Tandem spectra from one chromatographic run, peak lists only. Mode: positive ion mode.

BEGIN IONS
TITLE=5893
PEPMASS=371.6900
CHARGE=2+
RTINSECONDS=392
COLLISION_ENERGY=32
72.0810 100
118.0868 43
84.0449 26
238.1179 21
88.0391 18
129.1014 15
84.0804 12
101.0709 12
625.2926 12
233.1158 11
292.1334 9
139.0867 9
129.0670 8
274.1222 8
END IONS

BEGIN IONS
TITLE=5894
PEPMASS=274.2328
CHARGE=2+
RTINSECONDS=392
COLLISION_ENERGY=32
139.1119 100
265.7174 89
167.0355 51
259.9014 51
112.1129 50
84.0812 47
121.0288 46
256.0898 42
58.0653 34
197.0454 32
260.8989 31
183.9126 23
215.1255 22
265.2205 22
END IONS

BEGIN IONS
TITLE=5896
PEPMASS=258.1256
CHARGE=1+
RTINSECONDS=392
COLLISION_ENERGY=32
184.0513 100
243.9345 53
258.1274 49
183.9096 26
145.9666 17
166.8758 15
END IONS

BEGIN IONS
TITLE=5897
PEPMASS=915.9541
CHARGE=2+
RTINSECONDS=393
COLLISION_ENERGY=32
915.9536 100
129.1027 10
284.1371 9
136.0763 9
147.0759 8
907.4788 7
843.4260 7
932.4307 7
138.0549 7
931.4496 7
1030.5017 6
901.0804 6
244.0958 6
768.3746 5
END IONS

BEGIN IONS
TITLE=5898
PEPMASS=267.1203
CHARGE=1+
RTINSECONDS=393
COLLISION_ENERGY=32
267.1213 100
110.0713 15
249.1001 15
84.0805 12
209.0774 11
221.1065 10
130.0507 8
84.0443 8
156.0770 7
91.0542 6
158.1981 6
66.9914 6
END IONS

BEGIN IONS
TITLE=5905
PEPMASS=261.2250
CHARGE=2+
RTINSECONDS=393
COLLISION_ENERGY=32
252.7119 100
261.2253 81
112.1121 29
253.2138 28
393.3116 24
84.0808 21
58.0655 21
202.1605 12
252.2065 11
224.1830 9
464.3862 8
215.1771 8
201.1806 6
98.0961 5
END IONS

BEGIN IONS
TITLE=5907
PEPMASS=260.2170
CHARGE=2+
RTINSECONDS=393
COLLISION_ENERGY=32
201.6595 100
260.2179 72
251.7040 65
112.1123 49
210.1724 41
58.0654 29
84.0808 28
202.1607 22
252.2047 18
291.2057 15
98.0968 11
391.2964 11
83.0857 10
219.1390 10
END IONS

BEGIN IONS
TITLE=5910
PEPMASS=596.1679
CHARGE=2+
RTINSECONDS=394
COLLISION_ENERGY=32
596.1680 100
84.0444 19
1169.3577 19
86.0965 14
1170.3304 12
110.0716 9
101.0709 7
201.1238 7
126.0551 6
186.0757 5
138.0548 4
274.0919 4
144.0658 4
121.0291 4
END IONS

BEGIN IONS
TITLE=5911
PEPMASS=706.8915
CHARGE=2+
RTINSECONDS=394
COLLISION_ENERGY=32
706.8933 100
129.1025 48
147.0766 14
583.3078 10
240.1359 9
130.0505 7
565.3011 7
110.0710 6
682.3714 6
731.4093 6
223.1078 6
260.1596 5
216.0966 5
136.0767 5
END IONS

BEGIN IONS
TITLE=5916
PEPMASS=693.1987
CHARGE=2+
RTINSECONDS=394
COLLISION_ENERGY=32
693.1964 100
1363.3983 17
1364.3953 10
110.0713 9
129.1016 4
136.0758 3
1345.3911 3
101.0707 3
201.1235 2
1346.3881 2
223.1078 2
120.0802 2
686.3625 2
686.6888 1
END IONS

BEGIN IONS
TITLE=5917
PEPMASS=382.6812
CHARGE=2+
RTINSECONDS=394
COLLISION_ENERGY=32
110.0709 100
72.0810 68
375.8772 66
88.0390 56
376.2081 55
129.1030 40
70.0288 39
238.4986 38
81.7195 36
165.0038 36
118.0856 33
379.9363 32
91.5051 30
58.1412 30
END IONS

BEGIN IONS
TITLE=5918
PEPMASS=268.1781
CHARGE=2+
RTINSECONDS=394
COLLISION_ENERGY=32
245.1756 100
268.1747 42
236.1689 31
245.6781 30
110.0709 14
112.1116 11
129.1379 11
236.6720 8
84.0803 8
259.2101 7
127.1417 7
203.2181 6
132.0545 5
70.0643 5
END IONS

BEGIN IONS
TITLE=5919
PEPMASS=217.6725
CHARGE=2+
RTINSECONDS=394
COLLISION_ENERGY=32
99.0805 100
202.9596 98
203.0117 97
189.0222 79
209.1593 69
186.9681 68
199.1106 58
185.0056 47
84.9583 40
174.9342 33
129.0886 27
133.0623 24
209.6566 24
160.9137 23
END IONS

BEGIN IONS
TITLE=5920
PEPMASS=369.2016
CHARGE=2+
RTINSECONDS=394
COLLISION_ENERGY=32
227.1393 100
84.0447 41
112.1134 33
147.1184 29
255.1341 24
135.1172 22
86.0967 19
109.1022 16
213.0897 15
175.1473 14
385.2594 14
149.1352 14
84.0809 13
111.6035 13
END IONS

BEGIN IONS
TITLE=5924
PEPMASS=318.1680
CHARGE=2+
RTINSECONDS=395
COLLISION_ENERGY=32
199.1312 100
112.1117 43
220.8874 32
98.1925 27
218.8682 27
84.0802 24
267.1088 24
257.5642 24
110.2403 23
218.6889 22
303.8970 22
END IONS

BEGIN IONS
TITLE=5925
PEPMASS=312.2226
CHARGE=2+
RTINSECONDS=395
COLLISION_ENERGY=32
299.0617 100
288.6960 39
112.1121 37
84.0811 24
129.1393 20
281.0509 19
272.2172 17
304.2266 17
155.1198 14
58.0655 14
203.2231 13
279.6913 12
270.1634 12
283.0341 11
END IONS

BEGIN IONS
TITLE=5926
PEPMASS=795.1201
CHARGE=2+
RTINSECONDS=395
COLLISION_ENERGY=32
314.0862 100
110.0717 66
722.5952 63
682.3276 54
138.0560 53
722.3398 53
126.0548 53
681.8550 43
722.8494 40
144.0662 39
186.0778 39
682.0771 30
129.1026 30
670.8240 28
END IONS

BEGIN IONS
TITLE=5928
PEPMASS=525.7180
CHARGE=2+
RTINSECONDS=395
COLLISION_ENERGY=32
110.0715 100
361.6495 63
84.0445 51
397.1675 48
405.6803 44
195.0817 39
241.0828 33
962.3670 30
361.1563 28
90.0551 26
187.0713 25
213.0870 23
324.1411 23
204.0982 21
END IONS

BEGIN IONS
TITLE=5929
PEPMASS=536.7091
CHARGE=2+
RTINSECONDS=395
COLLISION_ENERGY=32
536.7089 100
110.0715 29
416.6710 19
412.1436 15
549.2032 13
492.6789 12
84.0444 11
501.1892 7
417.1716 7
256.1447 6
735.2801 6
492.1860 6
129.1386 6
528.1969 6
END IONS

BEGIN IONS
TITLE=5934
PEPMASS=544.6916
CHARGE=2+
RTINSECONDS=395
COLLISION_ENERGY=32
544.6916 100
509.1723 28
500.6601 25
443.1451 17
429.1488 16
424.6526 13
509.6746 12
501.1604 11
464.6677 10
389.1338 10
130.0657 9
300.1071 8
387.6299 7
443.6483 7
END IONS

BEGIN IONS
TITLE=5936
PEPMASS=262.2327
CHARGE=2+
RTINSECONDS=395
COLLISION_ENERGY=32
116.0706 100
253.2130 85
120.0809 78
253.7173 29
262.2307 28
112.1123 26
58.0654 21
84.0809 20
394.3156 15
203.1690 9
70.0654 9
248.9014 9
254.2195 6
465.3856 6
END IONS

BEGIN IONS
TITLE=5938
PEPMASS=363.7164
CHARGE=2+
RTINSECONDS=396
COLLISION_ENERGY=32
116.0705 100
484.3216 69
385.2552 55
132.0771 38
346.1958 35
87.0551 34
70.0653 29
325.6839 29
346.6941 27
243.1085 26
239.1500 24
226.0816 24
86.0965 22
263.1044 17
END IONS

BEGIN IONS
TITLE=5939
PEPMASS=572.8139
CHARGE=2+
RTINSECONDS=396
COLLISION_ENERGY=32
84.0446 100
86.0965 93
129.1021 55
110.0718 54
101.0714 34
136.0751 33
84.0812 31
201.1252 27
130.0868 26
473.2518 24
126.0550 20
274.0941 18
144.0658 17
203.1028 16
END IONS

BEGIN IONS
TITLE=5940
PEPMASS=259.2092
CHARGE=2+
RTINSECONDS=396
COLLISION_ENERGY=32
250.6960 100
112.1121 71
259.2087 67
201.6596 64
84.0806 62
218.8682 47
202.9134 46
244.9288 45
164.8987 41
185.0577 40
58.0653 39
227.9381 32
212.9474 30
251.1996 28
END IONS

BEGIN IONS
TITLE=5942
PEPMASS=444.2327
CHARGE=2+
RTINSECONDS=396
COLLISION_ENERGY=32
86.0966 100
643.2758 53
110.0716 41
132.1026 34
254.1239 21
78.9095 17
126.8554 17
131.1437 16
END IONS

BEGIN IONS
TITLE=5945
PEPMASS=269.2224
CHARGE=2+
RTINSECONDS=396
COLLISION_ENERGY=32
129.1389 100
217.1223 72
203.2232 64
112.1122 63
199.1117 16
269.2198 15
181.0856 13
210.1731 12
260.2166 10
84.0807 9
123.0423 8
218.1251 8
157.1002 7
201.6603 7
END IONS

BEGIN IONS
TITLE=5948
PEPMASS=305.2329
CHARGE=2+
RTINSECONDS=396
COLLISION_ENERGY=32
274.2339 100
305.2335 90
265.7197 76
112.1121 74
253.2269 63
218.8686 59
84.0810 59
259.1431 57
244.7147 49
139.1120 46
58.0656 45
296.7200 42
220.8833 32
274.7325 30
END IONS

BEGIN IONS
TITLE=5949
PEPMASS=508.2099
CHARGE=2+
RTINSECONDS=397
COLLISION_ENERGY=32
201.1234 100
110.0714 32
120.0656 27
86.0964 23
130.0654 18
253.0931 17
156.1022 13
787.3010 12
482.1626 12
229.1185 11
88.0394 10
159.0919 10
141.1022 9
74.0600 8
END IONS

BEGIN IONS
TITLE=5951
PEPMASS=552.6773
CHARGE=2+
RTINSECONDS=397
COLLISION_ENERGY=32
130.0657 100
115.0865 67
84.0444 36
552.6727 35
508.6459 34
508.1497 34
129.1390 30
170.0627 28
86.0966 28
112.1123 25
84.0807 25
110.0715 23
447.1209 23
126.0558 21
END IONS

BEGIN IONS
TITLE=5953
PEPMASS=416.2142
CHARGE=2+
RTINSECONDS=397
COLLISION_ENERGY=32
187.1078 100
72.0809 55
403.2320 39
617.3177 34
285.1091 26
257.1143 24
215.1037 23
128.0711 20
518.2559 12
102.0555 11
618.3257 9
70.0656 9
274.1839 8
239.1038 8
END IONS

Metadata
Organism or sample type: Homo sapiens
MS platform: Thermo Q Exactive HF-X Orbitrap
This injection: clinical group: low semen quality; material: seminal plasma; birth outcome: Not-live birth; seminal quality: LSQ; chromatography: Reversed phase; Acquity UPLC HSS T3 C18 (100 x 2.1mm, 1.8um)
Study: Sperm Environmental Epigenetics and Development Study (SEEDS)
